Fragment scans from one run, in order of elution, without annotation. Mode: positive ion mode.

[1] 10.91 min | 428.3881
428.386 100
187.009 21
170.996 20
426.364 17
144.995 16
164.984 14
183.036 14
169.031 13
185.007 12
172.998 11
165.173 11
241.053 10
143.022 10
228.034 10

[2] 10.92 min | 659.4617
659.463 100
495.265 14
419.257 13
657.504 10
551.331 9
439.204 5
657.467 5
197.190 5
312.217 4
321.234 4
363.169 3
607.389 3
247.213 3
229.035 3

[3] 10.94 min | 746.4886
607.389 100
551.326 80
495.264 69
664.456 50
552.328 40
663.449 38
608.389 34
609.400 22
496.271 19
439.201 15
553.340 13
665.460 12
87.058 10
612.906 9

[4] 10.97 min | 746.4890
551.326 100
607.387 81
663.450 58
495.262 53
608.390 43
552.325 35
664.453 33
496.269 24
439.206 19
440.200 10
321.056 9
495.343 9
262.093 9
649.108 9

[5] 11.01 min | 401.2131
115.964 100
118.965 85
117.959 83
133.973 74
243.941 52
231.173 47
343.208 45
334.929 44
393.972 44
399.303 44
149.985 42
161.966 39
172.138 37
84.026 36

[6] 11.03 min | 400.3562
400.354 100
115.965 8
117.959 7
116.972 7
149.984 6
133.972 6
118.965 6
149.000 5
126.966 5
271.107 5
172.986 5
180.982 5
189.007 5
117.072 5

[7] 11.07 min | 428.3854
428.388 100
425.361 17
174.991 16
426.364 11
203.024 10
213.041 10
199.059 9
135.968 8
183.047 7
170.996 7
215.044 7
401.683 7
145.019 7
122.967 6

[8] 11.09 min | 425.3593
425.359 100
173.008 61
153.020 34
174.991 32
184.985 29
199.024 27
167.035 25
191.004 25
185.011 22
170.994 22
343.192 21
181.052 19
189.005 19
187.007 18

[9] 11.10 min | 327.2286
327.229 100
233.899 40
238.878 22
235.896 22
215.886 20
192.874 20
210.884 20
115.963 20
230.866 19
243.885 19
325.215 17
261.898 17
217.887 17
232.855 17

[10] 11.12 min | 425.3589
425.358 100
184.985 39
170.996 30
158.996 29
174.988 28
199.029 26
341.195 22
185.013 20
167.038 20
164.991 19
169.034 19
181.055 19
173.010 19
116.971 19

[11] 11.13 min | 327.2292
327.229 100
215.889 42
233.902 38
243.886 24
210.880 19
230.870 19
235.895 18
238.878 17
192.873 16
222.865 16
221.866 15
228.894 14
117.960 12
211.887 12

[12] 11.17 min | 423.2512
170.994 100
185.012 95
352.681 83
187.008 79
184.987 77
157.015 66
190.999 60
173.011 58
198.999 57
189.006 52
174.994 50
321.143 46
421.232 44
341.197 43

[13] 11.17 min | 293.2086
117.959 100
115.964 98
229.954 24
119.956 16
135.972 15
133.975 15
208.863 13
118.066 11
221.890 11
121.105 10
146.986 10
116.968 9
177.070 9
247.961 9

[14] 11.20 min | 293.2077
115.964 100
117.960 76
135.969 21
119.956 11
229.955 10
211.950 9
121.955 9
257.904 8
166.966 8
213.947 7
133.971 7
207.017 7
166.092 7
116.970 7

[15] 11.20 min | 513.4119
513.411 100
381.804 12
283.263 11
256.262 9
241.090 7
357.213 6
336.025 6
284.261 6
363.792 6
511.438 6
256.310 6
156.010 6
449.389 6
250.923 6

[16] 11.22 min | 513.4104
513.412 100
256.263 19
318.795 15
191.064 11
469.383 10
179.102 9
284.273 9
121.017 9
283.263 9
109.105 8
263.166 8
329.246 8
214.110 8
258.284 8

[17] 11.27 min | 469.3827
469.384 100
466.532 17
185.011 14
337.167 14
189.007 13
339.174 13
184.983 12
231.058 11
213.044 10
199.024 10
89.061 9
155.006 8
359.331 8
153.001 8

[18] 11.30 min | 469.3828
469.383 100
189.008 13
199.002 11
343.209 9
186.978 8
339.189 8
187.010 8
253.068 8
118.968 8
187.045 8
467.534 7
460.689 7
247.096 7
136.121 7

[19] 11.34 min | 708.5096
551.326 100
607.388 84
495.265 81
608.387 55
663.449 55
664.455 55
496.270 42
552.330 29
609.392 18
440.201 18
706.476 13
439.283 12
427.156 11
708.501 11

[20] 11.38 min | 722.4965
685.433 100
551.325 22
495.261 18
607.391 15
663.449 14
608.396 6
343.220 6
552.329 6
686.435 5
720.536 5
440.208 4

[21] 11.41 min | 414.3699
414.372 100
119.088 15
327.223 11
281.117 11
143.979 11
121.103 10
304.194 9
299.243 9
201.159 8
172.993 8
189.014 8
176.069 8
246.103 7
367.188 7

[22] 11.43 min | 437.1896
437.191 100
267.104 37
184.987 23
197.067 20
202.987 19
233.076 19
353.925 18
115.076 18
184.891 18
253.121 17
147.084 17
213.044 17
214.251 17
160.992 17

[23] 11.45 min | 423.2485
198.998 100
156.978 90
173.011 85
341.197 84
130.999 68
172.985 67
199.031 65
176.985 61
160.987 54
174.987 53
189.005 52
184.985 49
421.237 48
185.014 47

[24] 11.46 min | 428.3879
428.387 100
203.021 15
426.366 15
425.353 14
341.184 11
412.359 11
199.023 10
297.136 9
174.996 9
343.233 9
119.090 8
221.118 8
315.210 8
201.005 8

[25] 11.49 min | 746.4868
495.264 100
551.328 88
663.449 61
607.385 58
552.336 46
664.457 43
496.266 28
497.268 25
608.395 22
609.408 15
253.046 15
84.052 14
440.213 14
383.140 12

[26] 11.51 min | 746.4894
495.268 100
607.389 82
663.456 72
551.323 68
664.459 50
608.392 38
84.046 28
552.329 26
496.270 23
665.447 21
439.201 20
497.281 9
367.295 9
601.480 9

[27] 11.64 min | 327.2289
327.229 100
215.888 22
325.208 16
233.900 15
243.885 13
220.870 13
210.885 12
230.876 11
192.873 11
115.963 11
235.893 10
116.971 9
228.894 8
174.987 8

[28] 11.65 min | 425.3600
425.359 100
158.995 29
186.979 26
193.053 22
170.998 21
167.036 20
171.030 20
176.987 20
157.019 17
185.012 17
187.003 17
201.018 17
160.992 16
195.066 14

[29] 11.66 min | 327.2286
327.230 100
115.965 27
233.899 26
215.891 19
243.884 17
210.884 14
220.872 11
194.872 10
222.867 10
325.215 9
253.900 8
137.968 8
118.965 8
192.875 8

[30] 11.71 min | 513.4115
513.411 100
256.262 19
283.263 14
343.221 13
101.075 9
342.340 9
281.113 8
375.254 8
161.056 8
185.032 7
289.169 7
233.002 7
379.110 7
274.801 7

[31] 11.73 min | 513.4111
513.412 100
256.264 16
445.135 12
511.327 10
343.217 9
283.261 9
361.792 9
137.024 9
241.130 8
426.787 8
241.096 8
133.088 7
234.963 7
349.070 7

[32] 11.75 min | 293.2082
115.964 100
117.961 44
119.956 13
126.973 9
211.947 9
182.107 8
173.096 7
143.091 7
245.876 7
177.123 7
134.968 7
190.030 7
78.926 6
273.201 6

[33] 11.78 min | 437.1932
437.192 100
393.212 17
185.007 16
223.097 16
160.978 15
245.077 14
149.017 13
247.099 13
309.120 13
235.064 13
397.170 13
153.018 12
311.056 12
120.042 12

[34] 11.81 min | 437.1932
437.194 100
350.192 18
190.999 18
267.109 16
116.974 15
391.286 15
126.974 15
86.096 14
203.033 12
268.119 12
271.076 12
395.121 12
167.036 11
217.052 11

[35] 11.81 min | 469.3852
469.386 100
185.009 9
339.178 8
204.028 6
467.261 6
286.973 6
466.484 6
167.028 6
359.082 6
157.035 6
189.006 6
197.060 6
243.060 6
299.130 6

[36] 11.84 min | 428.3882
428.388 100
426.360 27
425.360 14
177.981 12
197.045 9
385.258 8
120.987 8
184.057 8
291.214 8
155.014 8
153.023 8
183.053 7
253.075 7
221.023 7

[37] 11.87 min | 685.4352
685.433 100
683.426 16
433.135 12
348.205 10
288.939 10
531.435 10
327.222 9
373.201 9
345.193 9
190.900 9
201.027 9
319.296 9
353.276 9
542.105 9

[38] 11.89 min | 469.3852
469.384 100
189.005 11
181.052 10
339.182 10
173.086 7
301.216 7
83.055 7
287.155 7
124.092 7
247.190 7
185.980 6
116.989 6
203.018 6
261.017 6

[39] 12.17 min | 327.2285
327.230 100
233.897 17
243.882 12
220.868 10
238.879 10
202.871 9
235.893 8
215.888 8
230.874 7
253.907 7
228.894 7
325.215 7
116.968 6
217.887 6

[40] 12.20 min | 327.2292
327.229 100
325.211 23
233.900 19
215.892 15
230.865 14
115.962 11
192.875 11
228.895 10
202.871 9
126.967 9
210.883 9
220.867 8
261.896 8
116.975 8

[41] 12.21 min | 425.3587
425.360 100
116.986 19
167.012 14
339.177 13
170.998 13
277.125 12
173.011 11
191.004 11
377.213 10
225.040 10
174.990 9
257.104 9
167.042 9
357.191 9

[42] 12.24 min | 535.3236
535.325 100
282.270 21
381.796 20
533.337 18
365.150 14
336.808 13
363.784 13
408.791 13
426.803 13
399.162 12
281.244 12
316.796 12
264.978 11
349.282 11

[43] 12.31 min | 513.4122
513.412 100
284.263 19
256.261 19
283.270 19
101.074 12
308.827 12
96.081 11
107.090 11
257.292 10
281.150 10
379.290 10
203.030 10
347.211 9
511.258 9

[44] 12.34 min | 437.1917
437.191 100
184.978 17
183.053 13
160.990 12
184.996 12
272.811 11
138.104 10
153.031 10
311.158 10
184.203 10
267.119 10
327.230 10
435.380 10
216.034 10

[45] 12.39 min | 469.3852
469.384 100
466.531 15
467.529 13
213.834 10
176.983 9
174.123 8
302.220 8
128.981 7
113.098 7
331.146 7
164.995 7
204.028 7
257.085 7
340.203 7

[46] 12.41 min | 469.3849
469.386 100
243.054 10
467.244 10
283.060 8
126.980 8
427.264 7
185.016 7
332.199 7
241.072 7
199.034 7
299.115 7
380.342 7
190.016 7
422.213 7

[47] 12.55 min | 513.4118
513.412 100
256.266 24
408.801 12
283.266 12
284.264 10
123.042 9
210.066 9
125.148 8
299.190 8
327.251 8
379.173 8
374.158 8
237.113 7
284.305 7

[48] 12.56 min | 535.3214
535.322 100
318.788 23
301.206 22
302.215 22
319.221 15
336.802 15
398.987 15
282.283 14
317.235 14
213.079 13
281.290 13
298.835 13
369.208 13
281.907 13

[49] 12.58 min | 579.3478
579.344 100
327.227 23
373.225 12
408.316 11
337.127 10
182.191 10
185.048 10
318.206 10
115.965 10
220.102 9
533.347 9
299.195 9
177.057 9
411.217 9

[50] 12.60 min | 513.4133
513.412 100
283.265 17
336.802 11
377.163 11
284.275 9
490.792 9
328.235 9
265.179 9
228.101 8
351.250 8
89.080 8
371.149 8
215.059 8
223.207 8

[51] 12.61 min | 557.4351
557.437 100
443.183 14
334.079 13
455.911 13
233.079 13
433.830 13
201.126 12
225.117 12
226.070 12
109.101 11
356.095 11
545.085 11
184.981 10
171.034 10

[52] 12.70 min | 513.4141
513.409 100
283.263 15
343.223 14
256.264 13
257.268 8
428.370 8
441.319 8
409.385 7
347.182 7
310.205 7
427.133 7
228.236 7
185.977 7
274.276 7

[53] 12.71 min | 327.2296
327.229 100
325.212 23
233.902 17
215.888 15
238.878 13
234.902 10
220.868 10
217.887 9
115.963 8
210.886 8
230.864 7
204.880 6
192.871 6
240.876 5

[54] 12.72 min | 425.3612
425.358 100
175.008 15
199.001 15
167.008 15
170.994 14
145.014 13
181.050 11
169.056 11
187.016 10
377.217 10
174.991 10
343.192 10
214.253 10
153.028 9

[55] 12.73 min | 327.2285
327.228 100
233.899 19
230.864 18
115.964 13
238.879 11
245.878 11
220.869 11
243.885 11
210.883 11
325.212 11
244.885 10
230.892 10
215.888 10
261.894 9

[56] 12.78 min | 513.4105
513.410 100
256.263 24
283.260 14
451.824 12
257.265 12
283.077 12
330.170 10
145.906 10
381.242 9
229.231 9
345.141 9
285.268 9
184.889 8
175.943 8

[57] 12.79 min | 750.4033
709.378 100
711.376 85
710.382 51
712.381 18
748.569 8
373.232 8
693.343 6
327.229 5
713.397 5
708.208 5
303.156 4
343.290 4
443.153 4
750.407 4

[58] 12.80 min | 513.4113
513.411 100
256.263 23
283.259 13
327.227 12
257.270 11
352.812 11
90.981 9
284.275 9
316.811 9
217.037 9
384.342 9
277.102 9
373.238 8
417.143 8

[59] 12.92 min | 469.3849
469.386 100
151.016 9
467.535 8
146.100 7
191.009 7
323.165 7
315.189 7
319.111 7
241.091 6
227.141 6
217.029 6
365.014 6
457.768 6
152.103 6

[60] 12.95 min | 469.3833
469.386 100
466.530 10
185.012 8
117.965 8
467.541 8
166.113 7
140.066 6
90.974 6
363.231 6
318.206 6
315.182 5
170.992 5
199.035 5
423.321 5

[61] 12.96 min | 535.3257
535.323 100
337.805 13
111.120 12
308.811 11
400.148 11
533.371 11
301.215 10
449.217 10
250.175 10
177.055 9
184.072 9
226.076 9
225.055 9
197.051 9

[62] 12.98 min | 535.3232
535.324 100
363.791 15
48.899 10
318.813 9
533.342 9
271.113 9
299.303 9
409.194 9
126.028 9
233.941 9
395.078 9
273.807 9
292.791 9
321.228 9

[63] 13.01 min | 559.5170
559.518 100
557.441 59
233.078 11
321.242 9
390.214 8
186.040 8
327.245 8
471.275 8
232.093 8
391.204 8
208.106 7
325.219 7
243.135 7
281.171 7

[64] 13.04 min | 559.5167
559.515 100
557.440 32
279.154 10
557.522 10
395.234 9
233.073 7
257.145 7
187.039 7
325.201 7
150.996 6
158.966 6
371.234 6
209.114 6
346.146 6

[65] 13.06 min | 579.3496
579.349 100
327.227 20
343.220 14
374.245 14
110.108 13
233.073 13
296.205 13
298.240 12
346.191 12
351.209 12
243.951 12
413.165 12
170.092 11
239.230 11

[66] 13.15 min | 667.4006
667.400 100
283.262 23
665.569 20
255.054 18
343.222 13
287.020 13
313.096 12
350.197 11
289.183 10
307.267 10
288.149 10
312.140 10
533.284 10
578.543 10

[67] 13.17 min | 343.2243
343.225 100
341.202 30
107.995 19
255.208 15
109.105 15
134.999 15
243.895 14
341.280 14
299.201 14
147.085 13
268.205 13
214.142 12
199.893 11
227.147 11

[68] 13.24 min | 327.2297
327.230 100
325.211 29
215.887 17
192.872 11
230.875 10
243.883 9
235.897 9
238.877 8
220.866 8
245.886 7
233.899 7
194.869 7
212.877 7
222.871 6

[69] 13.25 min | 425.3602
425.360 100
199.024 17
174.990 16
339.185 15
167.051 14
357.201 13
245.070 13
239.076 13
131.001 13
170.001 12
160.995 11
228.239 11
154.196 11
112.992 11

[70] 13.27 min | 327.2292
327.230 100
325.212 21
233.901 14
192.873 11
220.869 11
243.888 10
238.882 8
215.891 7
240.874 7
217.883 7
245.880 7
128.959 6
234.902 6
228.896 5

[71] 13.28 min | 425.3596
425.359 100
199.026 21
158.996 20
189.004 18
167.041 16
130.998 15
233.051 14
118.980 12
284.105 11
243.070 10
169.004 10
377.263 10
121.103 10
200.998 10

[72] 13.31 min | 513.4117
513.412 100
343.226 32
283.262 28
256.259 18
327.233 12
511.300 10
102.091 10
349.282 9
454.795 9
466.223 8
367.147 8
369.172 8
311.294 8
431.261 8

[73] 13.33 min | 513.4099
513.411 100
283.257 9
187.006 8
256.273 8
343.308 7
284.279 7
299.193 6
511.788 6
235.055 6
273.136 6
104.967 6
151.011 6
199.160 6
262.883 6

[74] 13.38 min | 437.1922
437.195 100
168.070 13
327.230 13
351.153 12
187.014 12
95.088 12
197.048 12
347.249 12
159.079 11
435.331 11
333.175 10
373.236 10
211.090 10
299.096 10

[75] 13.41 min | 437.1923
437.194 100
435.285 12
255.058 11
130.161 10
163.149 9
165.092 9
201.016 9
276.223 9
348.941 9
434.266 9
256.279 9
259.094 8
230.081 8
264.119 8

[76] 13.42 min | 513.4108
513.412 100
256.264 25
283.266 18
218.078 14
343.215 12
511.487 11
104.992 11
228.233 11
257.265 11
316.793 10
345.230 10
344.228 9
154.161 9
344.278 9

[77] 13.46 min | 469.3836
469.385 100
181.076 12
467.536 12
466.528 9
160.993 9
172.986 8
289.988 8
321.188 8
176.988 8
343.209 8
214.102 8
299.117 7
301.214 7
181.001 7

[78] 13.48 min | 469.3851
469.384 100
189.006 11
466.543 10
184.888 8
343.216 7
467.536 6
131.083 6
197.064 6
247.071 5
170.997 5
100.119 5
368.786 5
145.103 5
373.232 5

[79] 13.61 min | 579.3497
579.354 100
373.223 19
443.150 15
138.100 14
304.254 14
327.220 14
507.252 13
409.209 13
445.258 12
279.085 12
441.332 12
170.061 12
257.171 12
445.182 11

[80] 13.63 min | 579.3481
579.350 100
327.226 25
120.092 11
233.084 10
111.118 10
191.084 10
183.064 9
256.929 9
367.147 9
413.045 9
541.259 9
365.136 9
315.189 9
443.322 9

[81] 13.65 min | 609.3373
609.339 100
315.195 14
158.961 14
607.323 14
607.518 13
231.058 11
373.233 11
315.157 10
359.158 10
473.158 9
398.225 9
121.085 8
327.219 8
363.253 8

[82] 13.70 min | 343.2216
343.223 100
341.265 24
341.209 18
259.148 12
149.022 12
170.037 11
213.114 11
215.888 11
286.206 11
143.003 10
156.097 10
275.232 10
299.194 9
251.910 9

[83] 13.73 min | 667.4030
667.402 100
343.224 29
365.136 20
303.163 14
311.291 14
257.088 13
485.351 13
277.178 13
665.573 13
380.746 12
544.264 12
664.608 12
622.343 12
255.094 11

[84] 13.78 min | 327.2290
327.228 100
325.214 33
235.894 18
215.891 16
233.902 15
238.878 15
217.888 11
158.966 11
245.883 10
261.893 10
212.884 10
210.880 9
230.892 9
228.895 9

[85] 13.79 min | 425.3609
425.359 100
189.006 26
173.008 24
172.990 17
174.991 14
245.073 13
176.981 13
203.022 12
74.102 11
186.020 10
224.057 10
160.003 10
186.983 9
128.984 9

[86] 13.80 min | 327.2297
327.228 100
215.891 15
202.870 10
233.899 10
243.883 9
192.872 8
117.960 8
126.967 8
212.882 7
194.864 7
245.880 7
325.218 7
210.885 7
238.889 7

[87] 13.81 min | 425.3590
425.359 100
174.993 12
189.009 12
191.001 12
170.996 11
199.023 10
213.037 9
199.000 9
273.126 8
289.183 8
381.274 8
341.214 8
225.112 7
184.986 7

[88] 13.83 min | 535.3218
535.325 100
426.799 17
361.781 14
493.297 14
130.163 12
247.203 12
318.792 12
308.808 11
345.208 11
401.137 11
453.779 11
336.813 11
207.001 11
497.305 11

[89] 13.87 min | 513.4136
513.410 100
256.266 17
511.335 14
283.269 10
343.161 10
107.966 10
138.054 10
343.223 10
183.115 9
284.279 9
299.216 9
373.228 9
328.234 8
391.117 8

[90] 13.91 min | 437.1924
437.194 100
174.990 19
435.317 16
255.059 13
435.259 12
214.254 12
301.206 12
305.132 12
183.013 11
389.134 10
303.187 9
187.000 9
371.402 8
340.266 8

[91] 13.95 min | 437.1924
437.193 100
435.322 19
157.040 14
95.010 14
267.103 13
119.083 12
183.112 12
336.120 12
397.254 12
164.933 11
247.021 11
214.253 11
158.989 11
189.013 11

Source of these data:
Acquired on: maXis
This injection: run type: blank
Study: Cave Bacteria Metabolic Profiling
Accession: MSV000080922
